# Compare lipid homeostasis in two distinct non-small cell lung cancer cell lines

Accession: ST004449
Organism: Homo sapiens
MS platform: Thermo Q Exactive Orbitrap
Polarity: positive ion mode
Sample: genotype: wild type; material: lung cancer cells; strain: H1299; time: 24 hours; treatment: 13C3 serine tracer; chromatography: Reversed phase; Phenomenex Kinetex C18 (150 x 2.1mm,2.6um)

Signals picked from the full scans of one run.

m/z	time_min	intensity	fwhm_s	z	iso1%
544.457	13.33	1.7e6	6	1	38
625.519	13.33	1.6e6	6	1	59
716.559	13.34	1.7e7	7	1	46
859.604	13.34	1.9e6	15	-	-
1531.151	13.34	1.5e6	6	-	-
742.538	13.35	1.8e7	8	1	47
674.511	13.35	3.5e6	6	1	46
793.593	13.36	1.6e6	8	1	37
858.601	13.37	3.5e6	15	-	-
633.581	13.38	4.7e6	5	1	45
704.522	13.38	3.8e6	9	1	42
710.592	13.40	1.5e6	5	1	44
718.574	13.41	5.1e7	7	1	43
731.606	13.41	2.5e7	6	1	50
728.603	13.41	2.7e6	6	1	62
856.582	13.41	2.3e6	6	1	52
740.556	13.41	2.2e6	6	-	-
520.509	13.42	2.0e7	5	1	52
538.519	13.42	1.1e7	5	1	50
522.515	13.42	9.4e6	5	1	30
540.526	13.42	5.0e6	5	1	27
772.585	13.43	1.2e8	7	1	48
834.600	13.43	5.5e7	7	1	52
790.574	13.43	1.2e7	5	1	54
794.567	13.43	4.7e6	5	1	52
820.584	13.43	2.9e6	6	1	48
730.538	13.44	6.5e6	8	1	52
792.553	13.44	4.0e6	7	1	46
908.616	13.44	2.3e6	7	1	71
657.235	13.46	1.9e6	6	-	-
1518.147	13.47	2.3e6	5	1	90
748.527	13.48	8.7e7	6	1	49
770.510	13.48	3.8e6	5	1	42
1194.818	13.48	1.5e6	8	1	85
734.569	13.49	4.3e8	6	1	45
665.582	13.49	2.0e7	6	1	47
610.184	13.49	1.5e7	5	1	48
756.551	13.49	1.3e7	5	1	44
692.522	13.49	2.1e6	6	1	61
1468.132	13.49	4.4e6	4	1	91
766.574	13.50	3.8e7	5	1	46
796.585	13.50	9.1e6	5	1	50
704.559	13.50	3.3e6	6	-	-
884.616	13.51	7.6e6	5	1	62
754.538	13.51	4.5e6	5	1	59
766.678	13.52	1.2e7	5	1	51
746.510	13.52	4.9e6	5	1	49
724.528	13.53	1.4e8	5	1	47
792.590	13.53	2.1e7	7	1	47
744.590	13.53	8.3e6	12	1	48
846.600	13.53	1.6e6	5	1	43
810.600	13.54	9.7e7	5	1	52
742.574	13.54	7.3e6	6	1	38
757.708	13.54	6.2e6	8	1	52
860.616	13.54	5.1e6	6	1	53
816.590	13.54	3.8e6	5	1	51
700.528	13.54	2.3e6	9	1	49
842.569	13.54	1.7e6	6	1	58
821.600	13.54	1.7e6	6	-	-
571.578	13.55	1.0e7	4	1	32
734.966	13.55	3.3e6	4	2	89
553.568	13.56	1.4e7	4	1	37
1494.148	13.56	3.1e6	6	1	99
1484.105	13.56	2.4e6	5	1	103
974.750	13.56	1.8e6	4	1	48
774.542	13.57	1.4e7	5	1	50
706.573	13.57	2.5e6	5	1	42
768.588	13.58	4.0e7	5	1	45
822.601	13.58	4.5e6	11	1	43
1528.169	13.58	2.5e6	5	1	96
782.566	13.59	3.5e7	9	1	46
1570.178	13.59	3.1e6	9	1	92
1524.175	13.60	4.2e6	6	1	24
1543.148	13.60	2.6e6	6	-	-
760.585	13.62	2.0e9	7	1	48
691.597	13.62	2.7e6	5	-	-
798.541	13.62	2.0e6	8	-	-
1520.163	13.63	8.8e7	6	1	99
1478.116	13.63	3.8e6	4	1	90
819.610	13.63	2.3e6	8	1	34
1542.145	13.63	2.0e6	6	-	-
1510.122	13.63	2.4e6	4	1	98
718.538	13.64	4.5e7	7	1	55
798.600	13.64	5.4e6	15	1	54
750.544	13.65	3.9e7	6	1	51
818.606	13.65	4.6e6	7	-	-
577.519	13.65	2.3e6	6	1	40
730.573	13.65	2.1e6	6	1	55
784.570	13.65	2.0e6	4	-	-
748.585	13.69	1.2e7	5	1	41
848.617	13.69	1.7e6	9	-	-
794.605	13.69	3.1e7	5	1	49
1546.179	13.70	1.7e7	5	1	106
732.590	13.70	5.2e6	6	1	52
808.582	13.74	2.5e7	8	1	45
1572.195	13.74	2.2e7	6	1	112
1530.147	13.74	2.8e6	5	1	104
786.601	13.75	1.3e9	7	1	49
744.554	13.75	1.2e8	7	1	53
803.631	13.75	3.7e7	6	1	49
752.560	13.75	2.2e6	4	1	43
802.625	13.75	1.8e6	6	-	-
792.553	13.76	2.0e7	6	1	53
766.536	13.76	3.2e6	7	1	62
603.535	13.76	2.8e6	6	1	50
1589.225	13.76	1.6e6	4	1	83
834.600	13.76	3.2e7	6	1	59
762.544	13.77	2.2e6	6	1	53
726.544	13.78	3.7e6	8	1	55
1596.194	13.80	3.0e6	6	1	110
1554.145	13.80	2.5e6	4	1	103
768.554	13.82	1.6e8	6	1	62
813.609	13.82	3.6e6	4	1	17
810.600	13.83	1.5e8	6	1	53
627.534	13.83	4.3e6	6	1	44
752.550	13.83	1.7e6	5	-	-
738.543	13.83	5.2e6	6	1	41
790.535	13.83	4.8e6	7	1	64
1538.107	13.83	2.1e6	5	1	75
758.606	13.83	1.5e6	8	1	58
836.616	13.84	8.9e7	10	1	53
860.617	13.84	7.6e6	6	1	60
832.583	13.84	4.2e6	6	1	44
1622.208	13.84	1.9e6	9	1	99
718.575	13.85	3.6e7	6	1	46
669.437	13.85	2.0e6	6	2	84
780.589	13.85	1.8e6	5	-	-
770.605	13.86	1.2e7	7	1	52
886.632	13.87	4.1e6	7	1	52
537.535	13.88	8.0e6	6	1	35
824.616	13.89	4.6e6	7	1	43
858.599	13.89	2.7e6	10	1	53
794.570	13.91	1.3e7	7	1	57
774.601	13.93	1.1e8	7	1	48
720.590	13.93	9.7e7	6	1	42
737.585	13.93	3.2e7	5	1	44
732.554	13.93	1.1e7	6	1	51
820.585	13.93	4.8e6	6	1	50
550.628	13.93	4.4e6	12	1	39
738.624	13.93	3.1e6	5	1	42
742.572	13.93	2.9e6	7	1	43
764.560	13.93	1.7e6	11	1	51
779.632	13.94	8.6e7	6	1	47
782.606	13.94	1.6e6	8	1	54
778.626	13.96	3.1e6	6	-	-
862.632	13.97	5.7e7	7	1	56
702.543	13.97	3.3e7	6	1	45
575.540	13.97	5.6e6	5	1	38
884.614	13.97	2.3e6	7	1	59
782.641	13.97	1.7e6	7	1	22
744.590	13.97	6.4e7	6	1	49
684.203	13.97	8.6e6	5	1	63
540.503	13.97	7.6e6	5	1	32
766.573	13.97	2.5e6	7	1	46
829.648	13.98	2.8e7	6	1	48
754.565	14.00	6.6e6	5	1	28
758.569	14.01	4.0e6	8	-	-
851.634	14.01	1.5e6	17	1	50
764.640	14.04	4.1e6	6	1	46
759.571	14.04	2.1e6	14	-	-
746.606	14.04	1.8e8	7	1	47
800.617	14.04	5.1e7	7	1	50
770.570	14.04	1.5e7	6	1	62
768.588	14.04	8.0e6	7	1	45
732.590	14.04	1.6e6	7	-	-
822.598	14.05	2.4e6	7	1	53
663.454	14.06	1.0e8	6	1	47
812.616	14.06	7.0e7	16	1	51
776.559	14.06	4.0e7	5	1	56
728.559	14.06	9.8e6	7	1	44
680.480	14.06	5.2e6	6	1	42
798.541	14.06	3.0e6	5	1	43
912.648	14.06	2.4e6	10	1	51
772.611	14.06	1.5e6	4	-	-
685.435	14.07	2.8e6	6	1	45
548.540	14.07	1.5e6	5	1	49
818.606	14.08	5.8e6	7	1	53
770.606	14.09	1.4e7	9	1	47
1134.789	14.09	5.8e6	6	1	90
759.637	14.09	2.7e6	6	1	56
794.571	14.10	4.7e6	6	-	-
720.555	14.11	1.9e6	6	1	44
734.606	14.12	1.7e6	5	1	54
756.635	14.12	1.6e6	8	1	47
752.559	14.13	8.7e7	6	1	49
774.541	14.13	4.7e6	6	1	60
558.509	14.13	3.1e6	5	1	33
849.633	14.13	1.6e6	14	-	-
778.575	14.14	2.9e7	8	1	49
794.709	14.14	2.9e7	6	1	49
523.472	14.14	6.4e6	5	1	34
846.621	14.14	1.5e6	12	-	-
800.557	14.16	1.9e6	6	1	48
762.601	14.17	1.1e8	6	1	46
772.622	14.17	2.4e7	7	1	45
794.606	14.17	2.3e7	6	1	49
820.622	14.17	1.8e7	6	1	50
581.600	14.17	1.3e7	5	1	39
599.610	14.17	1.0e7	5	1	44
785.654	14.17	5.5e6	9	1	51
